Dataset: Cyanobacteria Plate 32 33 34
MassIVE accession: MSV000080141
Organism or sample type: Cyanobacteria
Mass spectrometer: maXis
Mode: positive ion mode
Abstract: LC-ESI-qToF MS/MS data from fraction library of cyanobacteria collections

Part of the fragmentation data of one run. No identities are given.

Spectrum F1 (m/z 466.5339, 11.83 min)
464.2072 | 11%
466.5352 | 100%

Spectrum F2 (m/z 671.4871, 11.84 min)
191.1083 | 3%
257.1511 | 47%
258.1575 | 9%
275.1602 | 5%
315.2622 | 3%
359.1794 | 4%
469.3328 | 5%
483.3821 | 7%
511.3764 | 18%
512.3793 | 21%
513.3782 | 4%
517.4627 | 6%
518.4619 | 7%
553.4182 | 8%
554.4211 | 7%
555.4006 | 4%
567.4377 | 12%
568.4447 | 7%
569.4498 | 7%
601.4434 | 6%
602.4458 | 3%
611.4678 | 18%
612.4742 | 3%
628.4529 | 3%
668.3964 | 3%
671.4874 | 100%

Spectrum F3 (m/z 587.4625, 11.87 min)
335.1815 | 6%
445.3335 | 2%
446.2890 | 2%
511.3671 | 2%
571.4360 | 6%
572.4363 | 1%
585.4536 | 4%
587.4642 | 100%

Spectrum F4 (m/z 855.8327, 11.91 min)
115.0773 | 25%
117.0909 | 24%
175.1302 | 37%
186.1257 | 21%
190.1068 | 25%
233.1736 | 22%
447.2913 | 17%
491.3253 | 32%
505.3354 | 32%
540.3502 | 18%
540.8636 | 21%
563.3734 | 26%
607.4031 | 26%
621.4235 | 21%
651.4313 | 17%
656.4432 | 16%
665.4426 | 38%
679.4625 | 27%
723.4904 | 17%
724.4880 | 19%
737.5066 | 28%
781.5309 | 31%
852.3174 | 19%
852.5787 | 20%
852.8231 | 19%
853.6013 | 31%
853.8568 | 20%
855.8369 | 100%

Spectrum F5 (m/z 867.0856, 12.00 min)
115.0749 | 19%
117.0919 | 23%
143.1045 | 12%
175.1326 | 18%
204.1229 | 30%
291.2119 | 14%
387.2345 | 13%
460.2996 | 16%
549.3666 | 13%
593.3925 | 15%
594.3881 | 13%
607.4069 | 19%
608.4051 | 15%
621.4160 | 15%
651.4332 | 13%
678.4441 | 13%
723.4857 | 17%
781.5265 | 16%
801.5510 | 53%
802.5524 | 18%
825.5535 | 16%
839.5681 | 13%
863.6069 | 16%
864.3658 | 16%
864.6166 | 16%
864.8495 | 12%
865.1072 | 14%
867.0850 | 100%

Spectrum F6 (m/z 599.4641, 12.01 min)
142.1589 | 16%
143.1692 | 4%
599.4662 | 100%

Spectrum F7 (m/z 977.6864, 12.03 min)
99.0799 | 4%
101.0597 | 3%
115.0742 | 2%
129.0940 | 3%
147.0869 | 3%
233.1887 | 3%
234.1882 | 4%
277.2160 | 4%
278.2091 | 2%
309.2779 | 25%
310.2812 | 11%
311.2812 | 6%
505.3293 | 3%
562.3842 | 3%
709.4818 | 3%
710.4673 | 3%
767.5043 | 4%
797.5140 | 4%
811.5330 | 3%
825.5453 | 3%
839.5626 | 4%
853.5844 | 4%
883.5839 | 4%
927.6255 | 3%
972.7480 | 3%
973.7365 | 13%
974.7333 | 6%
977.6873 | 100%

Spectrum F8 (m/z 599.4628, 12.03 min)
142.1567 | 10%
347.1839 | 2%
348.1806 | 5%
511.3658 | 2%
545.3662 | 3%
580.5462 | 3%
597.4250 | 4%
599.4627 | 100%

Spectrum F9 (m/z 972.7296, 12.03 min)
145.1184 | 5%
147.0796 | 3%
161.1174 | 3%
173.1170 | 6%
175.1364 | 3%
213.1497 | 3%
233.1891 | 9%
259.2035 | 5%
277.2172 | 14%
309.1774 | 3%
309.2782 | 100%
309.3203 | 6%
310.2812 | 8%
354.3097 | 3%
471.3028 | 4%
607.4008 | 5%
621.4129 | 3%
656.9394 | 3%
666.4445 | 3%
709.4454 | 3%
723.4703 | 3%
972.7314 | 36%

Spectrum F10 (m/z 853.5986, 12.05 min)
115.0755 | 57%
117.0913 | 45%
143.1067 | 46%
157.1214 | 56%
161.1194 | 55%
173.1164 | 43%
175.1366 | 64%
179.1148 | 67%
190.1060 | 100%
447.2949 | 45%
533.3488 | 49%
563.3765 | 58%
598.3932 | 49%
607.4008 | 46%
621.4186 | 67%
665.4404 | 81%
679.4578 | 60%
680.4642 | 44%
707.4636 | 43%
723.4843 | 82%
737.5015 | 60%
781.5226 | 57%
825.5531 | 79%
839.5682 | 45%
850.3311 | 45%
850.8562 | 43%
852.0731 | 60%
853.6000 | 77%

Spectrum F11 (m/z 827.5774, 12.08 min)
117.0910 | 38%
165.1118 | 64%
166.0979 | 100%
173.1154 | 30%
175.1333 | 23%
389.2521 | 22%
447.2884 | 28%
490.3192 | 24%
491.3171 | 25%
505.3316 | 38%
518.8330 | 27%
549.3593 | 26%
562.3710 | 29%
563.3765 | 34%
621.4146 | 25%
665.4434 | 40%
666.4486 | 23%
679.4583 | 46%
721.4730 | 25%
723.4828 | 32%
724.4955 | 27%
737.4993 | 29%
738.5035 | 22%
767.5013 | 26%
781.5292 | 30%
795.5421 | 27%
825.3269 | 22%
827.5717 | 45%

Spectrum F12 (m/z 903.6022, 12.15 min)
131.0744 | 10%
161.1193 | 12%
172.1110 | 10%
173.1163 | 20%
175.1326 | 12%
179.1177 | 11%
521.2457 | 11%
548.2429 | 11%
563.3672 | 11%
569.8661 | 11%
577.3608 | 13%
589.2444 | 23%
591.2576 | 11%
606.2302 | 13%
607.2538 | 100%
608.2561 | 24%
624.2554 | 11%
625.2662 | 55%
625.3571 | 10%
626.2634 | 18%
651.4119 | 10%
665.4336 | 10%
723.4834 | 10%
737.5118 | 10%
885.5290 | 16%
901.5400 | 14%
901.5813 | 11%
901.6838 | 10%

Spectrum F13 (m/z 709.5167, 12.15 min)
105.0705 | 3%
117.0877 | 2%
123.0898 | 6%
124.0871 | 100%
125.0869 | 11%
125.1071 | 3%
175.1316 | 3%
313.1917 | 3%
362.1964 | 3%
383.1440 | 2%
418.2555 | 4%
439.2106 | 2%
474.3114 | 9%
495.2658 | 14%
496.2625 | 3%
530.3729 | 4%
531.3749 | 3%
551.3265 | 4%
552.3300 | 2%
586.4365 | 11%
587.4380 | 3%
607.3907 | 3%
608.4104 | 2%
663.4544 | 7%
664.4588 | 5%
665.4431 | 3%

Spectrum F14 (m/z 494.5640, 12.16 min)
270.3111 | 4%
494.5652 | 100%

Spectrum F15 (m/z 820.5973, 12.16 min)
117.0904 | 3%
173.1155 | 4%
175.1328 | 4%
283.2631 | 3%
284.2635 | 4%
285.2707 | 5%
447.2890 | 4%
495.2976 | 4%
497.3115 | 8%
505.3308 | 4%
518.3303 | 4%
535.3161 | 3%
549.3607 | 3%
563.3749 | 5%
591.3884 | 3%
607.3968 | 5%
608.4163 | 4%
621.4119 | 5%
665.4429 | 5%
679.4570 | 4%
723.4781 | 5%
751.5315 | 41%
752.5322 | 14%
753.5425 | 5%
754.5405 | 4%
781.5220 | 3%
816.6577 | 3%
820.5975 | 100%

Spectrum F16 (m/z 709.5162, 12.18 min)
123.0906 | 13%
124.0873 | 100%
125.0840 | 33%
175.1329 | 9%
205.1475 | 6%
339.2313 | 6%
439.2025 | 8%
474.3136 | 13%
495.2677 | 43%
496.2630 | 10%
530.3801 | 6%
541.3575 | 5%
551.3303 | 17%
552.3297 | 7%
586.4403 | 12%
587.4347 | 8%
621.4212 | 5%
663.4504 | 33%
664.4514 | 11%
706.4752 | 8%
707.4908 | 10%
709.5112 | 9%

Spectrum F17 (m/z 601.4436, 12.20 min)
487.3742 | 7%
545.3755 | 4%
557.4573 | 5%
583.4285 | 8%
586.4279 | 5%
599.4189 | 6%
599.4644 | 15%
601.4426 | 100%

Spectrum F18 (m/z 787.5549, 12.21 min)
103.0769 | 9%
117.0910 | 7%
123.0922 | 13%
124.0867 | 100%
125.0838 | 8%
157.1220 | 8%
173.1219 | 7%
175.1357 | 5%
233.1730 | 7%
313.2715 | 5%
505.3400 | 8%
545.3603 | 6%
549.4766 | 5%
563.3879 | 6%
591.3678 | 6%
607.3935 | 7%
608.3983 | 6%
621.4207 | 8%
622.4189 | 9%
665.4476 | 6%
679.4616 | 6%
723.4913 | 5%
724.4859 | 5%
738.4883 | 7%
783.6245 | 12%
784.6402 | 13%
785.5143 | 5%
785.6293 | 11%

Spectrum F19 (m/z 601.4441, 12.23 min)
175.0735 | 7%
393.2979 | 7%
474.3093 | 7%
555.4347 | 8%
583.4316 | 15%
584.4395 | 6%
586.4449 | 6%
599.4624 | 12%
601.4456 | 100%

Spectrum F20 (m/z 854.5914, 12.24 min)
115.0779 | 46%
161.1192 | 47%
175.1345 | 71%
190.1090 | 73%
233.1785 | 66%
389.2531 | 45%
402.2697 | 41%
447.2967 | 44%
505.3359 | 100%
549.3582 | 62%
563.3762 | 45%
569.3858 | 62%
605.4007 | 47%
607.4039 | 48%
621.4216 | 51%
651.4270 | 46%
665.4492 | 54%
680.4666 | 44%
709.4691 | 45%
723.4919 | 75%
781.5278 | 53%
825.5508 | 42%
826.5577 | 48%
851.5846 | 43%
852.3442 | 44%
852.5778 | 89%
852.8353 | 44%
854.5858 | 80%

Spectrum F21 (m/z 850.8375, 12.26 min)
115.0753 | 12%
117.0907 | 17%
173.1158 | 10%
175.1307 | 13%
186.1240 | 9%
190.1058 | 14%
233.1721 | 15%
302.2084 | 11%
403.2588 | 12%
467.3070 | 9%
491.3110 | 11%
505.3355 | 9%
511.3373 | 10%
563.3762 | 16%
607.4045 | 15%
621.4124 | 13%
651.4267 | 11%
665.4492 | 18%
685.4576 | 11%
723.4899 | 20%
781.5378 | 18%
825.5480 | 11%
830.5630 | 15%
839.5713 | 9%
846.6164 | 100%
847.6204 | 80%
847.9028 | 9%
848.6249 | 20%

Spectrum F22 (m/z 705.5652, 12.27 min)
124.0874 | 6%
207.1379 | 4%
233.1695 | 3%
431.2787 | 4%
495.2670 | 9%
540.3519 | 5%
549.3453 | 6%
551.3237 | 7%
575.3810 | 7%
586.4462 | 6%
607.3989 | 11%
663.4571 | 9%
702.5328 | 5%
702.6096 | 7%
703.5526 | 4%
705.5645 | 100%

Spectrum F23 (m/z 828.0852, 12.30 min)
117.0937 | 45%
157.1230 | 36%
165.1137 | 36%
166.0975 | 65%
175.1329 | 51%
375.2355 | 35%
447.2925 | 59%
491.3231 | 57%
505.3411 | 39%
511.3356 | 34%
549.3621 | 64%
563.3782 | 82%
598.4061 | 34%
607.4025 | 77%
608.4077 | 37%
621.4245 | 100%
622.4208 | 43%
665.4500 | 71%
666.4536 | 36%
679.4608 | 49%
680.4764 | 57%
723.4879 | 49%
737.5075 | 37%
767.5132 | 55%
781.5275 | 51%
795.5468 | 38%
826.5649 | 39%
828.0891 | 35%

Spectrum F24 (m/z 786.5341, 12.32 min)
117.0900 | 15%
123.0897 | 17%
124.0878 | 100%
125.0830 | 26%
157.1024 | 8%
163.1036 | 8%
175.1309 | 11%
179.1119 | 6%
226.9689 | 8%
230.1441 | 6%
410.2817 | 9%
439.2800 | 8%
446.2893 | 9%
499.3306 | 7%
506.3408 | 6%
511.3304 | 7%
511.8325 | 7%
518.3532 | 8%
559.7334 | 6%
563.3710 | 10%
595.4022 | 6%
663.4526 | 6%
723.4836 | 10%
737.5109 | 7%
781.5274 | 8%
782.6102 | 6%
783.6328 | 46%
784.6392 | 30%

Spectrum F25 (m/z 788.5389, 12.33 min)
117.0911 | 13%
123.0910 | 8%
124.0868 | 100%
174.1181 | 7%
215.1448 | 8%
219.1579 | 8%
233.1725 | 8%
331.7299 | 7%
389.2447 | 15%
403.2643 | 7%
447.2967 | 8%
490.3115 | 7%
518.3406 | 7%
540.3513 | 8%
549.3578 | 7%
563.3772 | 12%
620.9059 | 7%
621.4225 | 7%
622.4196 | 10%
663.4492 | 11%
665.4409 | 10%
678.4525 | 8%
679.4598 | 18%
723.4806 | 15%
737.4927 | 11%
738.4826 | 8%
781.5245 | 7%
784.6430 | 10%

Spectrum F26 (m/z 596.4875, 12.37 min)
99.0448 | 7%
183.0997 | 17%
184.1044 | 3%
201.1089 | 5%
453.3940 | 100%
454.3961 | 24%
455.4007 | 7%
475.3737 | 14%
593.5318 | 11%
594.4645 | 4%
594.5317 | 3%
594.6616 | 4%
596.4878 | 13%

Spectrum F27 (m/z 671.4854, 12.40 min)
110.0703 | 3%
124.0878 | 3%
137.0581 | 7%
142.9382 | 9%
143.9351 | 2%
224.1040 | 2%
257.1526 | 2%
483.3836 | 3%
484.3794 | 2%
517.4587 | 2%
529.3518 | 3%
539.4403 | 2%
541.4647 | 3%
545.4598 | 2%
557.4685 | 2%
558.4661 | 2%
567.4454 | 3%
571.3889 | 3%
576.3833 | 3%
585.4456 | 8%
586.4474 | 6%
587.4601 | 2%
615.3254 | 7%
616.3349 | 4%
671.4857 | 100%

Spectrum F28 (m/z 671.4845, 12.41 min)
110.0735 | 2%
111.0897 | 3%
137.0560 | 6%
142.9396 | 5%
224.0998 | 4%
333.1634 | 3%
419.2072 | 4%
455.3394 | 2%
469.3642 | 2%
470.3653 | 3%
483.3802 | 6%
484.3881 | 3%
511.3812 | 4%
517.4626 | 4%
518.4617 | 4%
519.4641 | 2%
529.3420 | 2%
539.4294 | 2%
567.4333 | 4%
569.4436 | 3%
585.4485 | 16%
586.4531 | 4%
611.4582 | 2%
615.3269 | 5%
616.3309 | 3%
617.3344 | 2%
669.5327 | 2%
671.4844 | 100%

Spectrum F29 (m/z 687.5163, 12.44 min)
123.0909 | 23%
124.0867 | 82%
125.0706 | 7%
125.0872 | 6%
553.4515 | 4%
601.4412 | 4%
665.4598 | 7%
685.4327 | 44%
685.5768 | 4%
687.5159 | 100%

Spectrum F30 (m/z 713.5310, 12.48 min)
147.0806 | 2%
199.1279 | 2%
310.2788 | 4%
517.3297 | 2%
665.4424 | 2%
709.6010 | 3%
711.4525 | 3%
711.5914 | 2%
713.5319 | 100%

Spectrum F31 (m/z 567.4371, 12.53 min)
209.1163 | 6%
313.2723 | 4%
567.4353 | 100%
